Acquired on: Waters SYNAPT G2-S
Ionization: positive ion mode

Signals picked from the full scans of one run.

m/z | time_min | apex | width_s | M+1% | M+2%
400.268 | 6.50 | 1.3e4 | 13 | - | -
453.209 | 6.50 | 1.1e4 | 22 | - | -
287.200 | 6.50 | 9.3e3 | 17 | - | -
413.178 | 6.50 | 8.6e3 | 22 | 25 | -
435.198 | 6.50 | 8.1e3 | 22 | - | -
389.121 | 6.50 | 7.7e3 | 17 | - | -
153.070 | 6.50 | 5.7e3 | 22 | - | -
201.164 | 6.50 | 5.1e3 | 17 | - | -
199.021 | 6.50 | 4.4e3 | 41 | - | -
237.148 | 6.50 | 4.0e3 | 22 | - | -
453.172 | 6.50 | 4.0e3 | 22 | - | -
233.116 | 6.50 | 3.8e3 | 17 | - | -
141.071 | 6.50 | 3.6e3 | 17 | - | -
427.195 | 6.50 | 3.6e3 | 17 | - | -
172.976 | 6.50 | 2.7e3 | 46 | - | -
153.128 | 6.56 | 4.1e4 | 20 | - | -
135.117 | 6.56 | 2.4e4 | 17 | - | -
465.247 | 6.56 | 1.5e4 | 17 | - | -
177.091 | 6.56 | 5.9e3 | 25 | - | -
439.193 | 6.56 | 4.8e3 | 37 | - | -
107.086 | 6.56 | 4.5e3 | 17 | - | -
334.204 | 6.56 | 4.4e3 | 17 | - | -
109.102 | 6.56 | 2.6e3 | 36 | - | -
367.136 | 6.64 | 1.3e4 | 12 | - | -
549.266 | 6.64 | 4.6e3 | 36 | 25 | -
314.232 | 6.70 | 9.0e5 | 12 | 16 | -
356.243 | 6.70 | 6.3e4 | 20 | 21 | -
338.232 | 6.70 | 6.0e4 | 12 | - | -
459.219 | 6.70 | 1.5e4 | 17 | - | -
213.146 | 6.70 | 1.2e4 | 12 | - | -
204.087 | 6.70 | 1.2e4 | 17 | - | -
138.055 | 6.70 | 1.1e4 | 17 | - | -
451.193 | 6.70 | 1.0e4 | 20 | 28 | -
277.141 | 6.70 | 8.0e3 | 17 | - | -
151.076 | 6.70 | 6.1e3 | 20 | - | -
295.151 | 6.70 | 5.5e3 | 20 | - | -
326.233 | 6.70 | 5.3e3 | 12 | - | -
219.175 | 6.70 | 5.0e3 | 17 | - | -
191.106 | 6.70 | 4.9e3 | 29 | - | -
289.179 | 6.70 | 4.4e3 | 12 | - | -
